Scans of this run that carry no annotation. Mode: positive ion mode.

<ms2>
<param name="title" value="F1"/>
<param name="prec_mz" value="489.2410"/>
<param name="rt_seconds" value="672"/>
<mz>227.1384 228.1364 245.0897 263.1074 263.1403 299.0708 376.1678 434.9846 450.1377 451.1276</mz>
<int>999 94 211 469 257 217 106 148 125 140</int>
</ms2>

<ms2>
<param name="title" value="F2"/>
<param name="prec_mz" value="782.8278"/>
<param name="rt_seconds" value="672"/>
<mz>244.1320 300.1165 397.1694 436.1811 511.2007 545.2510 565.2101 637.7836 701.3050 702.3102</mz>
<int>421 762 690 999 808 411 640 417 990 437</int>
</ms2>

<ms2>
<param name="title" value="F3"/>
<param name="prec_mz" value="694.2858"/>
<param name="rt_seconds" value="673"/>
<mz>173.0916 187.1065 227.1395 436.1837 451.1788 523.2176 532.2775 565.2546 588.1942 610.2494</mz>
<int>654 999 722 813 649 808 705 712 900 710</int>
</ms2>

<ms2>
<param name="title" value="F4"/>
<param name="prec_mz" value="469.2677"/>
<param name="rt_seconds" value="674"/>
<mz>129.0658 132.1032 168.1374 168.1742 197.1295 225.1228 227.1395 243.1321 302.2069 411.1665</mz>
<int>35 55 38 150 279 80 999 515 30 37</int>
</ms2>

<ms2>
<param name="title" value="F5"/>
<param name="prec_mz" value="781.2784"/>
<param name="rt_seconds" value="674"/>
<mz>412.2190 509.1881 543.2578 616.2920 627.2956 636.2999 636.8046 656.3026 717.3279 778.3453</mz>
<int>280 183 486 611 140 999 320 384 250 151</int>
</ms2>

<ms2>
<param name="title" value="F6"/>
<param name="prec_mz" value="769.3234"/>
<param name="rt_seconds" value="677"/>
<mz>227.1394 316.0343 317.0347 356.1921 385.2718 386.2703 468.3541 507.1914 542.1574 543.1699</mz>
<int>142 185 793 174 167 203 141 185 186 999</int>
</ms2>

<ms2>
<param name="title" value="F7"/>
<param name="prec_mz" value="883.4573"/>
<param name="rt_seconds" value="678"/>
<mz>242.1149 313.1884 341.1809 527.2490 541.2698 584.3003 612.3339 640.3290 697.3441 883.4490</mz>
<int>185 130 275 204 157 725 159 790 216 999</int>
</ms2>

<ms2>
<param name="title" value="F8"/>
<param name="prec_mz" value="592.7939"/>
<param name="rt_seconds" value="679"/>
<mz>189.0859 227.1386 326.0636 349.0820 355.0710 367.0909 497.2341 506.1915 507.1929 575.2183</mz>
<int>573 990 208 495 681 268 783 836 999 379</int>
</ms2>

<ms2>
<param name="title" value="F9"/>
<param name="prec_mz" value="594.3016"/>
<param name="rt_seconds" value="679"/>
<mz>227.1386 283.0612 327.0701 368.1568 502.1868 507.1918 509.1913 509.6920 510.1886 548.1862</mz>
<int>821 178 95 147 468 166 999 106 92 147</int>
</ms2>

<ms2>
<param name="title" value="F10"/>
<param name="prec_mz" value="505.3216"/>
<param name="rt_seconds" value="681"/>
<mz>166.1579 184.1699 302.1952 367.2565 467.3478 469.3517 505.3156</mz>
<int>20 25 25 51 999 152 651</int>
</ms2>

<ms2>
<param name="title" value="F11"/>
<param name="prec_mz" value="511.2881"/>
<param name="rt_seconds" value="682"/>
<mz>173.0918 183.1467 226.1191 283.1408 311.2066 339.2024 368.2290 383.2291 396.2216 511.2810</mz>
<int>159 405 341 193 692 518 461 378 999 879</int>
</ms2>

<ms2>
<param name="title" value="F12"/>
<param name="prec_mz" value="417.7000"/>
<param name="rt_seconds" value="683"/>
<mz>86.0971 143.1238 171.1115 284.0657 299.0669 300.1598 361.1522 372.0933 408.7035 417.7020</mz>
<int>784 153 307 130 155 111 162 305 138 999</int>
</ms2>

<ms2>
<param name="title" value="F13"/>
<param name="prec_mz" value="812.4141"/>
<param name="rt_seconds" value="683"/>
<mz>242.1148 313.1897 341.1820 513.2679 527.2485 541.2576 612.3365 640.3295 697.3526 812.4086</mz>
<int>130 138 259 712 175 347 154 807 286 999</int>
</ms2>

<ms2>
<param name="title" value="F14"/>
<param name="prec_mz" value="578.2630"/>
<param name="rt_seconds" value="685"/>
<mz>227.1398 228.1399 457.2341 458.2338 459.2152 475.2339 476.2226 477.2375 477.2613 578.2581</mz>
<int>847 179 207 304 172 236 120 383 120 999</int>
</ms2>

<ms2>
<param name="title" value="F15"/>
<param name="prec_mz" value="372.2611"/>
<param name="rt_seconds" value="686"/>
<mz>73.0483 133.0862 177.1124 267.0004 268.0001 326.0557 327.2006 331.0580 356.0720 372.2597</mz>
<int>67 66 55 188 467 327 394 43 999 110</int>
</ms2>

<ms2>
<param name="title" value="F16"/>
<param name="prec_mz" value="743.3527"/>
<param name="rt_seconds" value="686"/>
<mz>242.1212 286.1366 436.1949 517.1885 565.3123 641.3093 641.3370 641.7902 641.8253 743.3612</mz>
<int>121 102 126 183 99 102 167 102 151 999</int>
</ms2>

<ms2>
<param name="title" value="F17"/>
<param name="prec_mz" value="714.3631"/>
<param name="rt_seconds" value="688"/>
<mz>155.0788 171.0750 187.1086 189.0859 286.1400 339.1990 442.2275 594.1977 594.3219 619.2888</mz>
<int>462 449 594 621 459 999 532 529 529 450</int>
</ms2>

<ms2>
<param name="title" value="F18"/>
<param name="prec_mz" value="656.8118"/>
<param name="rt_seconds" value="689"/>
<mz>171.0735 286.1422 318.1300 339.1664 383.1527 511.2507 535.2431 621.2704 641.2704 655.2820</mz>
<int>237 229 999 196 165 159 195 135 132 169</int>
</ms2>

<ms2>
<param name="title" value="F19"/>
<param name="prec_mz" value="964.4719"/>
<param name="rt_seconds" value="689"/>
<mz>339.1658 438.1965 481.2489 509.2346 624.2965 651.3483 661.3209 679.3391 794.3698 964.4693</mz>
<int>67 61 106 517 489 176 85 618 999 520</int>
</ms2>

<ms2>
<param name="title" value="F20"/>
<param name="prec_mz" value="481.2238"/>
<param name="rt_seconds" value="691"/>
<mz>86.0616 189.0887 190.0884 339.1683 402.6669 427.2350 463.2312 467.2161 468.2459 481.2279</mz>
<int>134 999 302 318 150 145 141 202 101 440</int>
</ms2>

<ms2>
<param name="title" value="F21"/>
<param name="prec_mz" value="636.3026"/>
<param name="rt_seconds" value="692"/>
<mz>70.0669 171.0793 254.1082 268.1226 286.1375 433.2090 437.7137 456.2042 550.2201 618.2266</mz>
<int>620 999 501 736 937 467 752 480 738 894</int>
</ms2>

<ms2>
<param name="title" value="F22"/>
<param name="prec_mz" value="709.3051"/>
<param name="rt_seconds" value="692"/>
<mz>396.1786 412.2222 487.2640 493.7097 543.2704 544.2775 564.2798 564.7742 640.3262 645.3279</mz>
<int>473 334 444 589 341 384 999 348 324 418</int>
</ms2>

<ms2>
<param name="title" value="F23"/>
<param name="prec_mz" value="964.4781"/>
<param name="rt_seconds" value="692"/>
<mz>286.1416 438.2120 509.2379 624.2969 651.3330 651.3574 661.3332 679.3441 794.3701 964.4807</mz>
<int>95 74 528 477 117 98 87 449 999 377</int>
</ms2>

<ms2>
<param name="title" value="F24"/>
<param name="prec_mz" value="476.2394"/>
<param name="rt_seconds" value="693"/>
<mz>116.0687 173.0942 284.1174 369.2184 398.1701 427.2547 452.2262 454.1942 458.2059 476.2407</mz>
<int>296 999 181 322 286 346 178 166 205 157</int>
</ms2>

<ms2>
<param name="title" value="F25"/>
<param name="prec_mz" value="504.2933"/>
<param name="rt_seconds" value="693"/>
<mz>129.1016 155.0813 187.1074 244.1296 339.1665 343.1981 396.2216 438.2259 481.2415 495.2545</mz>
<int>134 261 999 816 163 152 136 422 178 190</int>
</ms2>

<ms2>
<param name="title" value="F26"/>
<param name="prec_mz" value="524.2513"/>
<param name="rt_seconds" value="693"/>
<mz>171.0742 189.0878 279.1098 326.1512 339.1650 402.2042 422.2166 506.1898 514.2604 515.2303</mz>
<int>116 999 131 132 115 146 257 152 118 118</int>
</ms2>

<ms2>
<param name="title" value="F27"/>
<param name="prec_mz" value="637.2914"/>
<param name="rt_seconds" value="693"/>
<mz>70.0683 171.0775 268.1300 286.1279 373.1854 535.2801 563.2353 619.2990 627.2346 637.2949</mz>
<int>383 292 548 424 269 258 595 347 279 999</int>
</ms2>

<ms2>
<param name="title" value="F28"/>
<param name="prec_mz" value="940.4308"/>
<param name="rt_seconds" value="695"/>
<mz>258.1443 331.1624 388.1812 412.2190 718.3683 815.3399 816.3351 859.4272 859.9423 940.4390</mz>
<int>96 235 176 104 147 114 326 206 163 999</int>
</ms2>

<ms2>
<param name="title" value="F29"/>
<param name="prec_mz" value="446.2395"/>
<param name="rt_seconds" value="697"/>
<mz>202.1074 246.1324 284.6895 285.1873 334.7219 335.2320 341.0179 342.0190 430.0884 446.2360</mz>
<int>288 111 71 82 80 77 158 392 120 999</int>
</ms2>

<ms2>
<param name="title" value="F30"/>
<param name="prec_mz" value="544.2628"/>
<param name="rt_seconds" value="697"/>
<mz>187.1070 244.1289 268.1294 325.1634 357.1756 454.2200 454.2361 526.3564 535.2482 544.2559</mz>
<int>999 461 913 483 620 702 525 621 502 728</int>
</ms2>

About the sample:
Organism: Aspergillus sydowii
Instrument: TripleTOF 5600
Study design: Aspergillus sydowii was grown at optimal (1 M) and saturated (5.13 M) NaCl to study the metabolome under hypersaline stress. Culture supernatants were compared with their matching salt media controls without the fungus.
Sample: method: TripleTOF 5600+ positive, Phenyl-Hexyl nanoLC; time: 4 days; treatment: 1 M NaCl (optimal); strain: EXF-12860; material: culture supernatant
Study: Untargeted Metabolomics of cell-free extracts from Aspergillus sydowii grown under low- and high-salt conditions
